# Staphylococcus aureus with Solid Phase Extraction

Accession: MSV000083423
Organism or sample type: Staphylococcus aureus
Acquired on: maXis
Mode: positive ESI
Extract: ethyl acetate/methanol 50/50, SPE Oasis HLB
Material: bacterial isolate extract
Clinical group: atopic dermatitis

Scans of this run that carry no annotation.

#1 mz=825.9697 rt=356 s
mz: [234.8961,245.8991,261.8949,262.2256,262.9621,266.9157,274.9628,311.1650,314.3764,335.1510,413.9299,433.9482,437.2062,465.9746,472.1917,524.3128,581.9053,582.9348,584.0443,694.9427,808.0403,825.9644]
I: [27.3,17.2,18.0,13.3,13.3,8.6,20.3,10.9,18.0,9.8,16.0,32.4,15.6,14.5,19.9,19.1,12.5,12.9,10.2,15.6,10.2,100.0]

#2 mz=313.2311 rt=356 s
mz: [191.1424,230.1407,295.1743,311.1959]
I: [65.5,72.4,100.0,74.2]

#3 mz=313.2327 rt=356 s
mz: [123.1201,217.0982,245.0733,255.1742,271.1609,278.2310,289.1772,295.2443,296.2097,313.2342]
I: [6.7,7.1,8.7,10.5,6.7,8.2,11.3,7.4,15.2,100.0]

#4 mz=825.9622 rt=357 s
mz: [148.1158,194.8792,244.0893,248.8947,262.9173,288.9513,316.1919,339.8972,369.2278,377.8669,405.9091,431.1779,438.9105,451.9612,489.7335,509.1114,565.9478,581.9528,618.8230,637.9458,693.9247,825.9622]
I: [10.7,8.6,11.1,7.1,9.6,9.2,7.5,9.6,9.4,9.6,13.0,7.1,6.2,15.0,7.1,7.7,11.1,7.1,7.0,6.8,6.6,100.0]

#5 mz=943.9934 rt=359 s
mz: [191.1022,268.1385,306.8240,313.0518,320.7440,325.2033,379.9106,417.2370,538.0562,591.1566,825.7435,878.8569,943.9822]
I: [10.5,12.3,9.1,12.1,10.2,4.6,8.3,13.7,4.3,13.1,6.2,7.8,100.0]

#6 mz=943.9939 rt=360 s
mz: [181.0561,350.9849,376.7989,418.9208,644.0255,876.0374,895.8950,901.0027,924.0164,943.9811]
I: [13.6,15.3,9.4,5.0,8.0,15.9,12.1,5.3,8.3,100.0]

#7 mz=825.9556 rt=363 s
mz: [175.0840,245.8939,252.9247,262.9160,263.9101,274.9761,301.9344,316.1389,331.9793,337.9126,341.9193,357.9069,360.2166,374.1213,453.0265,473.8908,512.2662,579.9803,693.9599,695.9317,789.9265,825.9625]
I: [25.4,12.2,11.6,10.1,15.0,18.7,11.6,15.0,13.5,13.8,11.6,17.7,16.5,13.8,21.4,14.1,13.1,14.1,12.5,14.1,10.7,100.0]

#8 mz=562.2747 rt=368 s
mz: [115.0683,164.1268,172.9899,245.1215,259.1178,265.1760,282.3144,283.1859,283.2596,283.7560,284.2592,285.2343,287.9766,346.8418,404.8697,412.2509,482.2977,482.3293,555.4865,562.2754]
I: [23.7,13.1,5.1,4.3,11.4,13.1,3.1,9.4,100.0,6.3,14.9,3.4,12.0,12.6,10.0,7.4,24.6,36.3,19.7,35.4]

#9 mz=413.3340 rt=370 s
mz: [84.0812,117.0925,131.0871,161.0880,189.1177,223.0939,229.1761,243.2777,274.0359,301.1390,308.2895,311.6684,320.1970,325.3113,326.3178,343.2639,371.3530,388.2187,389.1823,395.3143,396.3498,413.3362]
I: [18.4,7.3,6.6,7.2,17.3,8.7,8.1,4.6,5.4,3.8,8.7,4.2,10.6,5.3,3.0,5.7,4.0,4.6,5.3,14.0,3.4,100.0]

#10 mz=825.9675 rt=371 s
mz: [246.7860,261.9043,263.9055,283.9720,311.1624,315.8621,378.8966,383.8943,388.9420,449.8674,469.9164,474.8162,527.2492,582.9161,621.0315,693.9541,709.3842,749.1553,781.9774,822.5527,824.0524,825.9661]
I: [13.5,19.0,19.0,13.5,24.9,14.8,18.6,18.1,16.9,18.6,26.6,13.5,15.2,24.5,14.8,21.1,17.7,28.7,24.9,17.3,14.8,100.0]

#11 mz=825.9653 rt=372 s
mz: [198.9694,205.0445,229.9182,263.8858,265.1245,268.8747,275.9017,280.1550,323.9858,328.9305,344.2032,357.9044,419.9287,438.1329,439.1865,533.9298,583.9522,586.7234,693.9686,733.4529,823.5252,825.9736]
I: [10.6,9.7,8.1,9.2,13.1,9.9,9.9,7.8,7.8,9.2,8.1,9.2,8.5,10.1,11.5,8.5,12.2,8.5,10.1,9.0,7.8,100.0]

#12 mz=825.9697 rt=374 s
mz: [159.9521,176.9888,183.1202,250.9169,251.9375,337.9059,396.9668,424.1859,457.7169,496.9820,497.2306,581.9316,605.9263,651.8671,682.1397,754.8605,766.4744,769.4803,782.9261,789.9637,823.1061,825.9776]
I: [10.6,14.0,11.3,11.3,9.8,14.5,10.6,15.8,7.4,19.8,9.5,10.0,9.2,15.0,9.0,10.0,15.8,19.0,9.0,9.5,10.8,100.0]

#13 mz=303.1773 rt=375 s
mz: [136.9984,171.0239,176.9096,203.0877,222.0964,237.0840,239.0882,256.9886,263.1223,267.0522,275.9067,301.1409]
I: [58.4,64.6,18.5,24.6,60.0,100.0,56.9,40.0,50.8,52.3,47.7,55.4]

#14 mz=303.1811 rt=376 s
mz: [94.0527,121.0108,158.0487,171.0126,205.1970,217.0788,221.0963,237.0833,263.1451,266.9267,301.1319,303.1790]
I: [17.2,20.1,13.5,30.3,20.9,16.8,14.3,20.9,12.3,17.2,15.6,100.0]

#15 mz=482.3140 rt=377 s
mz: [185.0311,244.0897,283.2579,284.2561,327.2899,348.8359,359.1840,402.3685,482.3112]
I: [7.7,18.2,100.0,18.2,8.9,4.8,6.7,19.4,33.4]

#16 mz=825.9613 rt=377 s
mz: [223.0723,227.1496,245.8561,249.8753,266.8861,316.1891,317.9309,335.9116,337.8917,357.9136,378.8759,417.8806,428.9759,540.8793,561.9203,572.8810,581.9268,582.9622,583.9346,614.7756,693.9603,825.9623]
I: [12.1,11.9,19.8,13.6,12.1,20.9,12.7,10.2,10.7,13.0,15.8,11.3,17.5,14.7,10.4,11.9,18.4,14.7,17.5,10.7,29.1,100.0]

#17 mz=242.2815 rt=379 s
mz: [185.0822,201.1863,242.2799]
I: [6.0,19.2,100.0]

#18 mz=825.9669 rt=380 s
mz: [133.0644,207.0924,228.1239,231.0845,246.8897,272.1227,272.1722,284.1689,287.9708,321.9192,394.8430,486.1953,539.2708,552.4947,579.9631,581.9338,693.9225,694.8316,787.2836,796.0966,822.0269,825.9637]
I: [16.3,11.6,11.6,22.4,11.3,10.3,13.2,12.6,10.0,12.9,13.4,9.5,9.2,8.9,11.6,14.5,14.7,9.2,11.6,17.6,10.3,100.0]

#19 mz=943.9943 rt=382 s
mz: [80.9463,704.9952,735.0283,758.1700,940.4951,943.9986]
I: [13.5,6.7,8.2,4.5,10.8,100.0]

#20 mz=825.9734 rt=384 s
mz: [103.0618,216.9319,245.8908,250.9181,261.9034,263.9021,295.1062,333.9570,337.8790,356.8982,472.2661,572.7432,579.9482,580.9509,581.9398,583.9271,673.2400,693.9634,695.9349,713.6392,729.8303]
I: [78.6,45.6,74.8,52.4,28.2,67.0,37.9,33.0,39.8,48.5,34.9,13.6,31.1,38.8,75.7,52.4,22.3,100.0,20.4,31.1,28.2]

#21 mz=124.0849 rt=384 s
mz: [113.9605,124.0867]
I: [6.1,100.0]

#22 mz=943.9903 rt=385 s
mz: [184.0701,216.9251,332.8867,505.8327,628.8226,771.8422,801.8206,827.9170,844.8560,858.9454,882.8905,905.6517,941.3575,943.9945]
I: [11.4,8.6,7.0,4.6,5.1,3.7,6.6,5.9,7.0,5.9,5.9,4.2,6.1,100.0]

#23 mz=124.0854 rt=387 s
mz: [123.0801,123.9676,124.0360,124.0851]
I: [12.3,13.0,21.1,100.0]

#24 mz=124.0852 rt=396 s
mz: [117.9541,124.0834]
I: [17.4,100.0]

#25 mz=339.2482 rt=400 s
mz: [80.9463,287.0700,337.1772]
I: [94.6,100.0,97.3]

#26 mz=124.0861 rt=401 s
mz: [123.0729,124.0242,124.0515,124.0861]
I: [20.1,24.4,19.1,100.0]

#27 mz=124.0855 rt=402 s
mz: [124.0318,124.0839]
I: [5.1,100.0]

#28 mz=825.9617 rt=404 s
mz: [260.9395,262.8627,265.9034,337.8926,341.8912,375.9141,423.1837,429.7792,449.9137,469.9238,472.8867,498.8651,559.9081,561.9272,581.9722,627.0662,767.5038,783.8677,807.9346,809.1211,823.3874,825.9727]
I: [10.6,12.4,19.3,13.4,21.1,20.2,14.0,13.7,10.2,11.2,13.7,10.2,10.2,12.1,11.8,11.8,12.7,12.7,12.4,18.3,13.4,100.0]

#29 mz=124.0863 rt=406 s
mz: [123.0890,124.0303,124.0595,124.0855]
I: [20.3,15.6,20.3,100.0]

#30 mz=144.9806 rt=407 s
mz: [121.9657,144.9838]
I: [100.0,57.4]

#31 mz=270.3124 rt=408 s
mz: [124.0839,270.3127]
I: [8.2,100.0]

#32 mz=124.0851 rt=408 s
mz: [123.1146,124.0845,124.2148]
I: [11.2,100.0,2.8]

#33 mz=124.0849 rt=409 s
mz: [123.0886,123.9637,124.0361,124.0847,124.1323]
I: [10.3,15.9,15.4,100.0,3.9]

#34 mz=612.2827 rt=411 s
mz: [142.0881,155.1820,203.1259,307.0755,311.2537,311.3046,312.2919,319.2194,398.9681,404.8549,408.3346,411.1810,438.3460,532.2346,532.3297,533.3309,533.3705,534.3314,538.4294,582.1360]
I: [19.6,13.4,15.3,6.9,9.3,24.9,10.9,13.4,9.0,10.9,22.1,15.6,11.8,6.9,100.0,48.3,26.5,8.4,5.0,15.6]

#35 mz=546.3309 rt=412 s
mz: [198.8431,263.0455,264.0514,265.2526,319.0624,319.1101,375.1235,375.1681,376.0739,376.1492,431.1785,431.2338,432.2364,443.1305,487.1497,487.2985,488.2511,488.2950,489.2948,505.3090,509.2824,546.3379]
I: [4.9,40.1,8.2,6.1,7.0,16.7,14.1,55.7,4.1,10.3,6.1,31.9,12.3,4.9,10.3,100.0,6.7,37.2,12.3,6.2,6.2,6.4]

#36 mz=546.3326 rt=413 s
mz: [237.0745,263.0513,264.0440,289.1627,319.1115,320.1033,332.2213,375.1672,376.1715,377.1743,431.1784,431.2296,487.1036,487.2946,488.2433,488.3014,488.3332,494.7763,509.1651]
I: [4.3,35.0,8.9,5.7,23.4,9.0,2.4,75.5,8.7,2.4,10.1,19.9,5.5,100.0,6.1,2.4,11.0,2.8,8.1]

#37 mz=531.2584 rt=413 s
mz: [149.1857,175.1273,283.1115,309.1285,311.2883,319.1114,330.8784,341.1867,375.1405,376.1530,394.8994,408.3731,447.2503,488.2950,510.3277,531.2596]
I: [9.9,13.6,6.9,7.1,9.7,6.1,9.5,5.9,8.9,4.8,5.4,4.1,7.8,11.3,4.6,100.0]

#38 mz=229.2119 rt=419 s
mz: [89.0507,103.0768,173.1337,209.1820,225.0622,229.2153]
I: [13.0,20.8,23.1,5.1,23.1,100.0]

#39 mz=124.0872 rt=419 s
mz: [113.9668,124.0860]
I: [16.8,100.0]

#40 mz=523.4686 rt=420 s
mz: [109.1049,129.9924,207.2112,226.2291,273.1787,397.0185,463.9576,482.4789,520.6198,521.2175,523.4704]
I: [17.9,8.0,7.0,6.7,14.5,6.9,8.9,12.1,5.4,9.2,100.0]

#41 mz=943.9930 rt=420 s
mz: [233.1716,259.1443,415.7690,419.1290,445.1381,475.2227,739.4363,760.9124,855.3063,895.3710,923.8316,942.0762,943.9979]
I: [14.6,18.9,17.1,10.6,9.9,10.2,5.6,5.3,9.0,9.3,11.2,12.1,100.0]

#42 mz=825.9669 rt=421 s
mz: [175.9816,203.1334,221.2504,226.9504,245.8931,300.8201,350.1863,357.9016,364.8562,428.0671,492.7812,581.9384,677.9702,693.9011,693.9454,695.9447,739.4439,767.4957,777.4745,823.4908,824.4263,825.9584]
I: [20.2,22.9,10.3,21.3,25.3,13.0,25.7,15.0,12.3,12.3,13.4,24.5,18.2,13.4,21.7,19.0,16.6,11.5,12.6,20.9,22.9,100.0]

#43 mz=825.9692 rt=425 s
mz: [198.9761,203.1144,225.9258,265.9221,315.9360,321.9333,336.9239,339.9052,378.9200,413.9009,431.9567,449.9045,583.9250,739.4442,739.4816,748.0024,762.9683,767.4855,823.5353,824.0217,824.4247,825.9609]
I: [23.6,7.9,7.9,7.7,7.9,7.5,8.1,8.3,6.9,6.9,8.7,6.3,11.5,10.1,11.3,7.5,13.7,7.9,9.3,7.3,8.5,100.0]

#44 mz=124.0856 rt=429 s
mz: [123.0868,124.0627,124.0865]
I: [9.3,10.8,100.0]

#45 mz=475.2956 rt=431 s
mz: [176.9258,246.1343,251.0468,307.0806,307.1068,309.1071,361.6941,363.1907,364.0692,364.1767,419.1525,419.2411,420.2341,475.2892]
I: [9.5,13.5,100.0,21.0,45.2,9.1,11.9,26.6,11.5,24.6,12.3,36.1,9.1,78.6]

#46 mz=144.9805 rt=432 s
mz: [103.9527,104.9541,119.9719,121.9637,144.9785]
I: [11.2,18.5,11.9,100.0,63.0]

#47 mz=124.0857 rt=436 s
mz: [123.0803,123.9621,124.0218,124.0847]
I: [10.0,6.3,13.2,100.0]

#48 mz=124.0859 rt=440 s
mz: [123.0827,124.0646,124.0858,124.2566,124.4752]
I: [10.2,14.1,100.0,4.2,2.0]

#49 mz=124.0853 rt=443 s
mz: [115.9639,124.0880]
I: [4.4,100.0]

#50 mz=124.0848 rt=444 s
mz: [98.0711,116.9743,124.0868]
I: [13.0,8.0,100.0]

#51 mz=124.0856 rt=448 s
mz: [123.0863,123.9676,124.0872]
I: [12.9,8.8,100.0]

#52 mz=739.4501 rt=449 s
mz: [138.1630,176.9950,198.9704,216.9940,259.9205,268.1104,287.2062,288.1944,291.1674,334.0693,362.2348,367.0335,451.3248,473.0941,491.2130,494.1613,497.2343,550.4869,552.5012,566.5072,728.8592,739.4415]
I: [6.7,16.4,49.9,27.6,15.8,12.1,14.7,9.4,16.6,11.5,7.2,11.3,17.2,6.7,12.1,6.7,8.3,9.6,8.3,15.8,10.7,100.0]

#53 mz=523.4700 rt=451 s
mz: [187.1098,207.2092,237.1469,250.1817,250.8611,251.0970,273.1466,333.2007,395.4820,408.3643,462.8249,478.1810,487.2573,520.5736,521.0482,521.2584,523.4716]
I: [6.2,4.7,5.5,8.1,4.1,3.5,5.7,4.9,4.0,2.9,4.2,5.7,4.9,4.7,2.3,2.6,100.0]

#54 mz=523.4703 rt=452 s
mz: [101.0616,207.1931,416.0508,428.8225,479.3762,523.4691]
I: [11.2,5.1,7.0,9.1,8.5,100.0]

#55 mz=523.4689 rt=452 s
mz: [109.0967,323.2149,426.9766,441.3260,521.4983,523.4657]
I: [8.2,9.8,10.7,6.6,5.9,100.0]

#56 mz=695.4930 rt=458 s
mz: [95.0850,111.1103,200.1246,200.9827,207.1702,299.2564,300.2491,301.2115,383.2354,437.2038,484.2161,523.4697,523.8533,524.4718,525.4706,549.2264,636.0574,637.4070,693.4258,693.6271]
I: [11.1,4.3,3.6,2.6,2.9,19.0,3.3,2.4,2.8,2.9,2.5,100.0,2.2,46.6,4.2,2.5,3.6,3.0,3.1,2.1]

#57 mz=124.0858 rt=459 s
mz: [107.0581,124.0863]
I: [11.1,100.0]

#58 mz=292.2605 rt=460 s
mz: [158.9609,168.0986,292.2608]
I: [12.7,15.0,100.0]

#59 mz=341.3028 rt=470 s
mz: [165.1571,285.2491,323.3316,341.3019]
I: [11.2,12.5,13.2,100.0]

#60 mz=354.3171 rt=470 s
mz: [113.0729,117.0720,121.0629,125.1295,127.1082,127.1632,159.1111,211.2459,255.1606,288.9582,313.2969,315.3002,329.2641,331.2612,331.3045,331.9767,341.2101]
I: [25.1,14.4,18.4,19.9,8.1,4.4,11.1,19.2,19.9,17.7,65.3,11.4,8.9,14.4,100.0,4.8,20.3]

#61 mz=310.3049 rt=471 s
mz: [93.0674,110.1031,114.0900,116.9625,123.0375,235.1901,253.2440,254.0477,268.1445,269.7765,270.2820,271.2625,271.7392,275.1452,275.2570,275.2905,293.2909,294.2872,310.3078]
I: [15.8,12.6,13.9,5.8,12.2,14.8,8.3,10.5,7.3,6.1,11.4,21.2,4.6,4.4,17.0,2.9,10.2,13.6,100.0]

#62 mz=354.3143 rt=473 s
mz: [77.0038,95.0152,292.2512,313.2929,331.2984,332.3032,336.2932]
I: [18.0,25.4,15.1,36.1,100.0,58.1,21.5]

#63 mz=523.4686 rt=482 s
mz: [207.2148,258.9983,261.1514,275.9863,302.9604,317.2051,320.8228,327.2403,358.7392,358.7956,363.0981,459.4141,521.4096,523.4653]
I: [12.5,7.0,6.8,16.8,4.9,7.4,9.3,13.8,5.1,8.5,11.2,6.4,5.9,100.0]
